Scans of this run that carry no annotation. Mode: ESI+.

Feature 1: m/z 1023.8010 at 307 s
{"peaks": [[184.0728, 288], [514.4703, 42], [519.4860, 50], [638.4467, 98], [675.5433, 999], [686.5247, 24], [697.5311, 797], [698.5179, 78], [1005.6534, 89], [1023.8033, 454]]}

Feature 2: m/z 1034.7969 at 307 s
{"peaks": [[514.4568, 44], [638.4525, 188], [697.5256, 999], [1034.7894, 575]]}

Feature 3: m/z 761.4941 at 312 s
{"peaks": [[163.1125, 22], [179.1059, 20], [184.0734, 290], [185.0759, 79], [186.0777, 23], [219.1746, 667], [540.4766, 31], [616.1779, 43], [632.3318, 233], [664.4662, 41], [688.3952, 293], [702.5619, 164], [703.5657, 999], [723.5411, 107], [731.5240, 73], [744.4609, 187], [761.4860, 843]]}

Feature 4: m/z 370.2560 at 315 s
{"peaks": [[86.0992, 11], [88.1145, 15], [93.0705, 12], [100.1098, 16], [100.1172, 15], [104.1085, 15], [118.9225, 47], [136.9372, 11], [162.9468, 238], [180.9633, 22], [184.0717, 44], [222.0211, 70], [262.2528, 129], [269.1517, 25], [353.3360, 62], [361.2523, 215], [361.7557, 12], [370.2589, 999]]}

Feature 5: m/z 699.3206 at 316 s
{"peaks": [[59.0652, 107], [119.0835, 114], [157.1002, 131], [184.0724, 681], [639.1729, 442], [653.4608, 268], [654.4390, 581], [675.5282, 999], [682.3981, 183], [682.4313, 183], [697.5201, 231], [697.5406, 277]]}

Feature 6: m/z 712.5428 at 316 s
{"peaks": [[184.0736, 350], [540.4781, 176], [664.4681, 265], [701.5589, 999], [702.5595, 30]]}

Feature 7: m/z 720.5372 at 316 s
{"peaks": [[500.4816, 30], [518.4945, 29], [621.3468, 999], [690.9965, 25], [720.5297, 330]]}

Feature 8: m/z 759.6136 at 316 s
{"peaks": [[184.0733, 269], [701.5574, 999], [759.6061, 215]]}

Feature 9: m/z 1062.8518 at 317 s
{"peaks": [[184.0734, 116], [540.4786, 50], [664.4658, 147], [665.4711, 25], [701.5594, 999], [723.5401, 807], [724.5425, 102], [725.5455, 29]]}

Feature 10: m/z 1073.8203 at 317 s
{"peaks": [[540.4759, 35], [664.4664, 123], [723.5411, 999], [724.5421, 36], [1073.8159, 640]]}

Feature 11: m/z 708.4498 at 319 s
{"peaks": [[88.1133, 102], [415.1784, 7], [525.5043, 24], [621.3457, 329], [649.4958, 46], [708.4443, 999]]}

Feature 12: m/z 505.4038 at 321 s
{"peaks": [[59.0631, 441], [59.0877, 13], [100.1144, 20], [101.1095, 13], [432.3515, 45], [445.3788, 18], [470.3802, 19], [505.4062, 999]]}

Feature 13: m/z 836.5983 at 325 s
{"peaks": [[184.0737, 110], [778.5410, 999], [836.5930, 342]]}

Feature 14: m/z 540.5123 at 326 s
{"peaks": [[59.0636, 185], [88.1206, 35], [100.1108, 94], [327.1907, 17], [327.2073, 34], [341.1770, 17], [505.4525, 21], [540.5129, 999]]}

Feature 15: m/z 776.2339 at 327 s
{"peaks": [[184.0734, 82], [185.0779, 20], [223.0639, 52], [266.9995, 49], [281.0516, 157], [297.0836, 51], [341.0185, 130], [355.0714, 341], [371.1026, 375], [389.1112, 23], [415.0371, 24], [429.0888, 180], [445.1207, 209], [503.1093, 140], [519.1362, 48], [617.1807, 53], [741.1931, 141], [776.2314, 999]]}

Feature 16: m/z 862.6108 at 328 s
{"peaks": [[184.0734, 102], [775.5631, 23], [804.5548, 999], [862.6045, 243]]}

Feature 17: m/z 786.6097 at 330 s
{"peaks": [[184.0733, 171], [185.0773, 12], [310.3070, 16], [311.3162, 10], [597.4944, 9], [601.5192, 27], [627.5241, 6], [645.4854, 27], [717.4390, 7], [727.5649, 16], [728.5027, 16], [728.5226, 26], [728.5787, 249], [768.5852, 6], [769.5526, 11], [776.5093, 9], [784.1141, 7], [786.5993, 999]]}

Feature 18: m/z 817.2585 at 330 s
{"peaks": [[59.0639, 116], [179.1076, 345], [184.0655, 181], [184.0764, 255], [219.1747, 705], [632.3436, 114], [660.4136, 117], [712.5516, 283], [730.5287, 734], [730.5740, 389], [749.5470, 249], [754.5208, 125], [758.5787, 125], [759.5548, 432], [759.5858, 999], [787.5453, 127], [800.5264, 536], [817.2625, 643]]}

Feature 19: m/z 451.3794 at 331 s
{"peaks": [[59.0635, 90], [71.0851, 45], [151.0750, 108], [165.0912, 133], [177.0922, 120], [191.1057, 54], [215.1514, 47], [265.1838, 45], [279.1948, 80], [289.2198, 59], [335.2667, 59], [352.3584, 364], [355.3052, 65], [368.1927, 80], [373.3186, 89], [391.3187, 190], [409.3369, 367], [451.3795, 999]]}

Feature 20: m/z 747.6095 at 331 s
{"peaks": [[184.0728, 359], [671.5511, 9], [689.5566, 382], [729.5915, 38], [747.6013, 999]]}

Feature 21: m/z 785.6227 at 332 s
{"peaks": [[184.0732, 522], [185.0789, 46], [203.1438, 30], [219.1750, 947], [220.1777, 444], [310.3112, 301], [600.4879, 26], [602.5306, 65], [626.5222, 55], [725.5389, 45], [726.5013, 31], [727.5755, 999], [729.4772, 28], [750.5465, 86], [767.5496, 81], [767.5866, 105], [768.4881, 52], [768.5542, 210]]}

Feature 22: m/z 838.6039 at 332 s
{"peaks": [[184.0726, 103], [653.5400, 25], [753.5188, 48], [755.5504, 25], [780.5541, 999], [838.6052, 344]]}

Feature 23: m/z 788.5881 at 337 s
{"peaks": [[184.0730, 154], [730.5392, 999], [788.5936, 323]]}

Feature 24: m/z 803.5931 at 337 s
{"peaks": [[184.0727, 25], [203.1424, 25], [219.1745, 999], [220.1778, 859], [221.1809, 252], [620.4733, 29], [730.4683, 67], [744.4668, 31], [786.5327, 397]]}

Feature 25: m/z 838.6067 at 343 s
{"peaks": [[184.0732, 109], [780.5535, 999], [838.6066, 268]]}

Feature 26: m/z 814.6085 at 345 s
{"peaks": [[184.0732, 123], [756.5555, 999], [814.6063, 219]]}

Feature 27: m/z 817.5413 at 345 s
{"peaks": [[120.0225, 21], [179.1057, 28], [184.0727, 105], [185.0765, 25], [219.1736, 138], [470.2266, 23], [519.2686, 34], [582.3589, 21], [583.4954, 26], [632.3356, 29], [688.3929, 37], [698.4303, 26], [744.4574, 56], [758.5581, 71], [759.5672, 399], [782.5362, 23], [800.4982, 38], [817.5367, 999]]}

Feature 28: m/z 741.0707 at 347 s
{"peaks": [[162.9496, 24], [184.0712, 347], [542.4952, 226], [595.4759, 76], [666.4819, 263], [682.4372, 58], [682.4578, 112], [703.5822, 513], [719.4567, 102], [719.5014, 21], [725.5569, 999], [741.0686, 24]]}

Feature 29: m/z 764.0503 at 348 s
{"peaks": [[184.0731, 269], [185.0789, 50], [186.0784, 59], [542.4894, 200], [543.4860, 62], [619.4525, 42], [666.4816, 325], [667.4977, 81], [703.5740, 386], [704.4981, 50], [704.5623, 44], [704.5914, 160], [705.5782, 858], [725.5553, 999], [726.5602, 221], [734.0267, 133], [734.0489, 347], [764.0493, 967]]}

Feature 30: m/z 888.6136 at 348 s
{"peaks": [[184.0744, 32], [341.3054, 53], [342.3083, 54], [627.5392, 182], [628.5387, 999], [830.5750, 261]]}

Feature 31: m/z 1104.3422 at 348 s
{"peaks": [[184.0742, 137], [542.4918, 45], [666.4788, 120], [666.5103, 24], [703.5759, 999], [704.5897, 48], [725.5573, 814], [726.5558, 80], [780.5574, 135], [794.5774, 26], [802.5385, 170], [1104.3335, 597]]}

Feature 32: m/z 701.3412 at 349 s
{"peaks": [[124.9910, 34], [184.0726, 999], [683.5370, 107], [683.5740, 71]]}

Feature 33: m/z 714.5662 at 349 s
{"peaks": [[184.0729, 289], [542.4921, 179], [573.4850, 393], [666.4848, 280], [703.5758, 999], [704.5768, 43]]}

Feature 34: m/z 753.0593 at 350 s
{"peaks": [[184.0736, 436], [524.3242, 26], [542.4930, 176], [619.4678, 184], [666.4835, 274], [693.4993, 27], [703.5740, 827], [723.0434, 60], [725.5563, 999], [726.5498, 81], [743.4700, 120]]}

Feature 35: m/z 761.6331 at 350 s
{"peaks": [[184.0734, 261], [703.5750, 999]]}

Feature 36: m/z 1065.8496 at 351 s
{"peaks": [[184.0744, 139], [542.4876, 32], [666.4862, 88], [703.5746, 999], [725.5605, 646], [1065.8478, 479]]}

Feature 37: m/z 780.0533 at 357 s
{"peaks": [[146.9813, 35], [184.0732, 999], [478.3294, 33], [504.3542, 46], [574.4883, 84], [595.4695, 36], [596.4675, 289], [703.5762, 31], [720.4602, 268], [721.4708, 52], [751.5809, 41], [752.5848, 62], [753.5905, 39], [778.5338, 47]]}

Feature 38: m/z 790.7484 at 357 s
{"peaks": [[184.0726, 345], [369.3520, 999], [404.3880, 324], [605.5455, 72], [607.4705, 139], [627.5332, 67], [628.5337, 65], [649.5250, 60], [692.4997, 24], [703.5734, 35], [707.5459, 27], [731.4577, 140], [732.5562, 44], [732.5954, 33], [751.5687, 88], [752.5739, 94], [778.5437, 23], [790.7418, 35]]}

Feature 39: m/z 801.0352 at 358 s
{"peaks": [[184.0726, 151], [219.1754, 135], [478.3330, 32], [502.3450, 29], [504.3452, 33], [504.3578, 26], [588.1967, 36], [615.3654, 37], [627.5371, 32], [672.9102, 28], [741.5009, 26], [751.5645, 52], [752.5659, 29], [757.5172, 138], [780.8720, 47], [787.5827, 24], [798.5539, 66], [801.0324, 999]]}

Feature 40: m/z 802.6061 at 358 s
{"peaks": [[184.0726, 228], [219.1743, 113], [220.1773, 51], [619.4707, 253], [743.4607, 251], [744.5530, 999]]}

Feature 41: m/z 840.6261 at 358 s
{"peaks": [[184.0730, 120], [782.5676, 999], [840.6150, 273]]}

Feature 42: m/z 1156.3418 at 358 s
{"peaks": [[568.5005, 51], [692.5018, 64], [720.4683, 32], [725.5505, 71], [726.5543, 47], [728.5299, 23], [729.5851, 30], [745.4708, 24], [751.5732, 360], [752.5716, 270], [753.5757, 40], [766.5364, 28], [778.5316, 121], [779.5364, 48], [804.5479, 150], [804.5767, 24], [805.5626, 84], [1156.3290, 999]]}

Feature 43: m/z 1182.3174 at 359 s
{"peaks": [[745.4695, 45], [751.5427, 30], [751.5720, 80], [752.5548, 22], [752.5804, 86], [753.5988, 22], [778.5283, 152], [779.5236, 46], [782.5726, 35], [803.5322, 62], [804.5090, 36], [804.5460, 282], [804.5830, 33], [805.5455, 23], [828.5560, 31], [828.5798, 31], [1151.3019, 25], [1182.3220, 999]]}

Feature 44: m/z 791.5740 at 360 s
{"peaks": [[184.0734, 222], [185.0760, 26], [369.3510, 34], [370.3515, 38], [404.3873, 19], [608.4749, 32], [650.5209, 106], [732.5536, 68], [733.5562, 908], [778.5408, 20], [782.5703, 99], [783.5716, 59], [791.5761, 999]]}

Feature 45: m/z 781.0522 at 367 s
{"peaks": [[184.0737, 375], [185.0772, 15], [478.3258, 56], [516.5118, 15], [549.4816, 14], [550.3293, 53], [571.4896, 17], [623.5001, 43], [646.4815, 16], [652.9371, 23], [695.4537, 21], [696.4667, 31], [732.5540, 171], [733.5544, 150], [754.5361, 178], [755.5360, 116], [769.4782, 34], [781.0512, 999]]}

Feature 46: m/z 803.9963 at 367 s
{"peaks": [[124.9995, 46], [184.0730, 982], [185.0751, 92], [621.4783, 49], [745.4778, 42], [758.5522, 37], [779.5518, 42], [782.5190, 29], [782.5735, 780], [783.5745, 999], [784.5729, 411]]}

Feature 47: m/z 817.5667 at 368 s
{"peaks": [[184.0735, 395], [185.0763, 44], [632.5643, 29], [645.4849, 164], [717.5865, 50], [718.5933, 20], [759.5717, 385], [769.4781, 163], [805.5540, 31], [806.5682, 999], [807.5679, 90], [808.5801, 83], [809.5847, 84], [810.5814, 30]]}

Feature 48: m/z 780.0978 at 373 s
{"peaks": [[184.0737, 464], [185.0768, 51], [575.5027, 46], [597.4862, 189], [721.4781, 235], [758.5698, 594], [759.5714, 999], [760.5764, 469]]}

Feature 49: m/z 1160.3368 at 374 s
{"peaks": [[184.0740, 77], [597.4888, 42], [721.4682, 115], [745.4860, 28], [758.5714, 621], [759.5684, 47], [780.5550, 999], [781.5496, 142], [782.5664, 358], [804.5524, 530], [805.5484, 31], [1160.3357, 601]]}

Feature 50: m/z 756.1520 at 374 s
{"peaks": [[184.0728, 999], [185.0696, 41], [575.4938, 47], [754.1241, 31], [754.5222, 31]]}

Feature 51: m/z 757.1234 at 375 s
{"peaks": [[184.0731, 999], [185.0741, 98], [185.0848, 45], [496.3499, 67], [732.5427, 35], [754.5369, 36]]}

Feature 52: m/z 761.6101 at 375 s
{"peaks": [[125.0001, 38], [184.0733, 999], [185.0764, 517], [186.0776, 406], [187.0806, 58], [759.1478, 53]]}

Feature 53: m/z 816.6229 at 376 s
{"peaks": [[184.0734, 135], [758.5697, 999], [816.6179, 260]]}

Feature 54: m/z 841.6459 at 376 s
{"peaks": [[184.0729, 114], [656.5685, 27], [758.5685, 999], [783.5749, 151], [841.6333, 101]]}

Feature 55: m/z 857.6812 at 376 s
{"peaks": [[184.0732, 109], [758.5696, 999], [797.5195, 26]]}

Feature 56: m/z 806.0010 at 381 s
{"peaks": [[124.9998, 21], [146.9816, 26], [184.0732, 999], [185.0757, 47], [504.3481, 21], [601.5165, 51], [622.4913, 41], [623.5013, 215], [746.4786, 60], [747.4946, 294], [747.5685, 63], [758.5651, 43], [759.5753, 60], [780.5491, 47], [781.5591, 42], [784.5845, 638], [785.5889, 861], [786.5895, 341]]}

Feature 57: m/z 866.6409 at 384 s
{"peaks": [[184.0727, 120], [767.5430, 20], [808.5861, 999], [866.6389, 255]]}

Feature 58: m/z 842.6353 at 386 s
{"peaks": [[184.0732, 117], [784.5856, 999], [842.6357, 222]]}

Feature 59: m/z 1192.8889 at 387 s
{"peaks": [[184.0751, 91], [758.5740, 205], [759.5697, 127], [782.5528, 127], [782.5938, 42], [783.5739, 101], [784.5515, 116], [784.5893, 999], [785.5842, 297], [791.5877, 35], [795.5814, 28], [806.5566, 87], [806.5802, 43], [807.5922, 28], [808.5762, 156], [808.6053, 121], [809.6019, 163], [816.5867, 29]]}

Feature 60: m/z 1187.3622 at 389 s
{"peaks": [[184.0730, 94], [747.4940, 49], [758.5596, 51], [759.5847, 53], [766.5793, 49], [772.5806, 138], [780.5584, 42], [781.5564, 35], [782.5728, 40], [784.5861, 808], [785.5976, 115], [806.5660, 837], [807.5756, 103], [808.5929, 97], [809.5947, 31], [830.5851, 23], [831.5754, 77], [1187.3527, 999]]}

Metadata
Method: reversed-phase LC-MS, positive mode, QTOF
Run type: pooled QC
Title: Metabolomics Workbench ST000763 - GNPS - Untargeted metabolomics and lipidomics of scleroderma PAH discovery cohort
